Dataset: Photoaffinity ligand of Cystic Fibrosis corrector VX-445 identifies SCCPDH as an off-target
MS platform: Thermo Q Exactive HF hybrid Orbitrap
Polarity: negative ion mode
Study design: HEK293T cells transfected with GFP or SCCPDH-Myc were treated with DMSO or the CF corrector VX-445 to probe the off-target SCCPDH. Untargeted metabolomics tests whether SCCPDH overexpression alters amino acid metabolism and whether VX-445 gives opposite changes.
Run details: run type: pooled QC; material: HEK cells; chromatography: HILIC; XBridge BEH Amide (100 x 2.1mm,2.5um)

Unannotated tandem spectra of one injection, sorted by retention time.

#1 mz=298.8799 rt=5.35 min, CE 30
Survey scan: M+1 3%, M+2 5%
128.959 100
130.957 44
64.572 9
105.644 9
238.991 8
74.496 8
130.671 7
55.222 7

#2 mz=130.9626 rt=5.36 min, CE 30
82.982 100
63.410 95
60.136 95
77.321 93
58.321 92
84.804 92
54.452 90

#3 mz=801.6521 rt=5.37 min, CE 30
128.959 100
296.883 35
212.919 16
380.843 15
297.885 12
458.859 10
335.031 9
130.957 9
632.750 8
179.191 8
59.028 8
277.135 7
72.888 7

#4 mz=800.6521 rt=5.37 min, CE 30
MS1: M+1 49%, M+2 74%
128.959 100
296.882 58
380.845 22
212.921 14
303.347 6
464.806 3
634.655 3
287.125 2
362.008 2
230.137 2
724.421 2
149.135 2
313.296 2

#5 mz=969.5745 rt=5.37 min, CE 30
128.959 100
296.881 35
380.844 19
212.920 14
381.847 9
632.718 8
212.049 8
363.832 6

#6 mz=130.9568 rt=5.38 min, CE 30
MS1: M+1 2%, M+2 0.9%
120.466 100
116.235 86

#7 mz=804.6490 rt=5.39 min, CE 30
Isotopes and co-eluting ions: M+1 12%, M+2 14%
128.959 100
298.880 36
296.881 28
130.957 20
382.844 13
549.181 12
459.391 11
545.218 11
200.801 10
592.886 10

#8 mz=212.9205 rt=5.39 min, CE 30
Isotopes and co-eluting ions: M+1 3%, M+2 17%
128.959 100
121.665 3
96.949 3
60.407 3
111.558 3

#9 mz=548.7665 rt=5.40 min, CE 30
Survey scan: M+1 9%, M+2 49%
128.959 100
212.920 14
296.883 12

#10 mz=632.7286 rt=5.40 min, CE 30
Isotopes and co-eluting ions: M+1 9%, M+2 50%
128.959 100
296.882 29
212.921 18
380.844 2
303.345 2

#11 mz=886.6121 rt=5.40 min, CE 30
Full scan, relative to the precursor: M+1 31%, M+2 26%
128.959 100
296.882 41
380.842 20
298.880 19
382.843 16
212.921 11
130.957 8
466.806 4
303.340 4
671.752 3
641.723 3
464.806 3
74.901 3

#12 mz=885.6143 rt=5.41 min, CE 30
128.959 100
296.883 24
380.845 15
297.885 9
212.921 9
464.803 7
129.963 6
94.911 6

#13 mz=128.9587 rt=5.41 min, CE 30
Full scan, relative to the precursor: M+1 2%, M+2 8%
123.744 100
85.818 98
88.669 93
56.018 75

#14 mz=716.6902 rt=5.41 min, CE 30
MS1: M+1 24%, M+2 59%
128.959 100
296.882 52
212.921 17
380.844 7
163.867 2
276.946 1
402.759 1
66.884 1
87.014 1
148.983 1
273.968 1

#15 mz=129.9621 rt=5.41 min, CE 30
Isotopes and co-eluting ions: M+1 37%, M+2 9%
79.696 100
57.230 97
52.922 83
62.591 72

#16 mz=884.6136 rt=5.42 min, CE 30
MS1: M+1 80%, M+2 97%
128.959 100
296.882 63
380.844 36
212.920 13
464.804 6
826.678 3
430.097 3
153.117 2
692.318 2

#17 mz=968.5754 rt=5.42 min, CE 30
128.959 100
296.883 57
380.844 41
464.806 17
207.941 12
212.921 8
548.771 5
303.364 3
709.716 3
191.077 2
88.082 2

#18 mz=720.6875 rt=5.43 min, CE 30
128.959 100
298.881 31
130.957 28
296.884 27
212.922 22
550.533 18
332.052 15
316.259 15
394.893 14
219.028 13
61.045 12

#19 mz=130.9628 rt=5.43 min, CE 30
91.368 100
56.889 95
66.461 88
54.699 78

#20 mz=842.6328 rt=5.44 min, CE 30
128.959 100
296.884 28
210.178 24
361.990 15
422.454 14

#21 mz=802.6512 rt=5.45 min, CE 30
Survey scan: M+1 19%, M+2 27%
128.959 100
296.882 44
298.881 18
212.920 14
130.957 13
380.843 11
382.844 8
192.923 4
635.088 4

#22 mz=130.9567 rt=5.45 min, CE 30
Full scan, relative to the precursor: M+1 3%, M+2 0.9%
118.710 100
62.548 97
74.997 94
106.787 91
88.833 85

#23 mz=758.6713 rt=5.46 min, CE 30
128.959 100
303.350 72
79.871 35
266.965 35
429.257 32
248.927 31

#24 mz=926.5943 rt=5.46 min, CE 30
128.958 100
296.882 29
626.131 22
548.762 20
281.835 19
339.317 19
192.165 18
353.014 17
114.112 15

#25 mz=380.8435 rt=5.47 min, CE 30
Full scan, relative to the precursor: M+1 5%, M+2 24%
128.959 100
207.965 12
141.404 3
76.737 3
169.705 3

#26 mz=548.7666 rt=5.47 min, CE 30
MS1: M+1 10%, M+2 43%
128.959 100
212.921 17
296.883 12
296.921 2
82.933 2
134.992 2

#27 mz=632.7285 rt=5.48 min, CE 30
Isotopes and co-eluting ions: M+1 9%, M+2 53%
128.959 100
296.883 28
212.921 18
296.921 4
212.139 3
300.009 3
366.063 3
269.299 3
261.739 3
50.060 2

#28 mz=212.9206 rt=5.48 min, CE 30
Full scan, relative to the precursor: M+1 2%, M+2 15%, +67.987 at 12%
128.959 100
149.642 21
128.131 21
182.761 21
61.492 20
122.211 20
83.664 18

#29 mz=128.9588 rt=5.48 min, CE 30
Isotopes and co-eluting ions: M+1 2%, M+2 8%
71.339 100
69.112 76
78.419 75
58.963 71

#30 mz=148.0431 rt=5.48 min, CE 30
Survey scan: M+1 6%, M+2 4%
115.451 100
76.011 83
58.068 78

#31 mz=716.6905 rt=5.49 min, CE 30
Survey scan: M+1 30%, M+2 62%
128.959 100
296.883 51
212.921 16
606.999 5
380.846 5
119.901 4
85.914 3

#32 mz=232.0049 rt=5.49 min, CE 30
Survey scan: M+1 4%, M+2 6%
148.043 100
71.192 6
79.703 6
196.053 6
81.492 5
69.004 5
61.814 5

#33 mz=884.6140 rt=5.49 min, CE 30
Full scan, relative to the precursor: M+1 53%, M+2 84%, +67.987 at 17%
128.959 100
296.882 57
380.844 31
212.920 15
213.026 10
464.807 8
432.115 7
232.148 7
270.257 6
95.030 6

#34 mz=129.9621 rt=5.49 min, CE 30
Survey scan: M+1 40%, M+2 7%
65.938 100
61.290 84
50.417 79

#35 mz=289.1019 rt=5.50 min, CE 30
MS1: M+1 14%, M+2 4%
79.977 100
75.004 92
116.994 92
130.090 87
114.068 85
182.776 80

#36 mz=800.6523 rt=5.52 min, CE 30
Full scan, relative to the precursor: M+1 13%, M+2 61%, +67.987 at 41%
128.959 100
296.881 61
303.365 23
303.330 18
380.847 17
413.022 17
256.939 15
653.756 13
98.874 13
348.085 12
163.121 12
55.954 12
61.983 11

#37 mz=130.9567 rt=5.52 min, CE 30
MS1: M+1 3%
94.466 100
98.983 100
65.116 99
117.572 95

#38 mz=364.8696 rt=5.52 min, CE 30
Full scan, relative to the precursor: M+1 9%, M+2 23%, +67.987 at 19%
112.985 100
208.034 62
303.364 23
208.015 18

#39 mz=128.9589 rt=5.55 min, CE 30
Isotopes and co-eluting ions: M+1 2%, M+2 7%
72.339 100
62.331 98
68.996 94
71.353 92

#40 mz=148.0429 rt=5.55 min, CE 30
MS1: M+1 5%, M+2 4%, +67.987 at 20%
78.561 100
117.479 91
50.009 85

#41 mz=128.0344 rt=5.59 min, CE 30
128.034 100
50.237 30
118.482 30
84.431 27
99.409 26
91.960 25

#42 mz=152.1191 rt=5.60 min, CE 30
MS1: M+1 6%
59.013 100
152.119 11
80.965 2

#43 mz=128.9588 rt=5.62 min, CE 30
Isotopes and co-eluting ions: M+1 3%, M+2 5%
85.029 100
58.994 96
71.310 94
78.873 91
77.578 81

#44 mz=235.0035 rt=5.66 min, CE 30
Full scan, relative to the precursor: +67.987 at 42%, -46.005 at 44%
214.994 100
130.994 65
194.987 33
127.019 30
74.004 28

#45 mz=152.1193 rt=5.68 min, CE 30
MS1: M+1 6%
59.014 100
152.119 9
104.995 3
97.886 2
51.026 2

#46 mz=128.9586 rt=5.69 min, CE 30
87.523 100
81.799 98

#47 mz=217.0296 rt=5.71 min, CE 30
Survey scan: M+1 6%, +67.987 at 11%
176.997 100
104.017 63
197.065 59

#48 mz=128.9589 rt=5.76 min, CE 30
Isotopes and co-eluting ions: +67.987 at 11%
118.952 100
68.996 100
95.923 91
66.071 87
64.999 84
109.914 83
64.000 81
125.101 80
62.080 80
76.066 80
121.838 79
111.950 79
60.056 78
102.005 77
79.971 76
51.045 76
52.980 75
62.925 74
53.990 73
102.991 71
62.076 69
65.027 68

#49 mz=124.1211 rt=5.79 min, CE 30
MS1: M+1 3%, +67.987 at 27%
124.121 100
113.939 19
77.180 17
98.718 16
68.863 16

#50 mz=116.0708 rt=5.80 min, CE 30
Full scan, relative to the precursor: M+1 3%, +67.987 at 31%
116.071 100
65.014 22
99.925 15

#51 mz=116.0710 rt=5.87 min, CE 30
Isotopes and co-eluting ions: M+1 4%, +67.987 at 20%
116.071 100
88.619 15
84.173 13
68.259 12
83.328 11

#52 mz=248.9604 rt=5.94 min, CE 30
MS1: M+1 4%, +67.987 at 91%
112.985 100
181.070 65
228.989 14
209.882 14
164.043 10
180.067 9
203.052 8
93.034 5

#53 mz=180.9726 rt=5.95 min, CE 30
112.985 100
164.043 85
120.053 57
72.009 32
68.996 31
86.987 17
94.038 16
132.991 16
161.001 12

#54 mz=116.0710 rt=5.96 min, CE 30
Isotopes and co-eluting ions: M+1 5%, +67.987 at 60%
116.071 100
65.014 15
91.137 11

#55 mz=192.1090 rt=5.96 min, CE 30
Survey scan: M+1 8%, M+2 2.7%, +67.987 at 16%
124.121 100
141.101 2
63.952 2
94.003 2
81.029 2

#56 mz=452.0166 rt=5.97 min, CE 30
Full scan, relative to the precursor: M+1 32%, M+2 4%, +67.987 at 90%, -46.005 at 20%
270.036 100
202.048 89
180.066 54
338.024 53
248.054 47
112.985 33
127.171 18
139.156 16

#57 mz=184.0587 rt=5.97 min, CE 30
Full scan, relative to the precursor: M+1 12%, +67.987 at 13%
116.071 100
55.444 4
100.753 3
82.730 3
88.072 3
72.533 3
152.298 3
126.614 3
91.909 3
51.495 3

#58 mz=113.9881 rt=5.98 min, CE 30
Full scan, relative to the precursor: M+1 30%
52.995 100

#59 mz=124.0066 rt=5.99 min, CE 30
79.957 100
124.007 99

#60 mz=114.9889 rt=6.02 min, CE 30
81.857 100
52.899 92

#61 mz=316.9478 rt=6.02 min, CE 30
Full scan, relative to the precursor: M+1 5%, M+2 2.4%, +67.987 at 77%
112.985 100
180.973 7
211.140 1

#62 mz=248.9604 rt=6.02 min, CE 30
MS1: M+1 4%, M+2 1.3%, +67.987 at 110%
112.985 100
181.070 4

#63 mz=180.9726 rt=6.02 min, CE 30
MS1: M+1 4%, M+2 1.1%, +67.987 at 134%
112.985 100
164.043 11
120.053 7
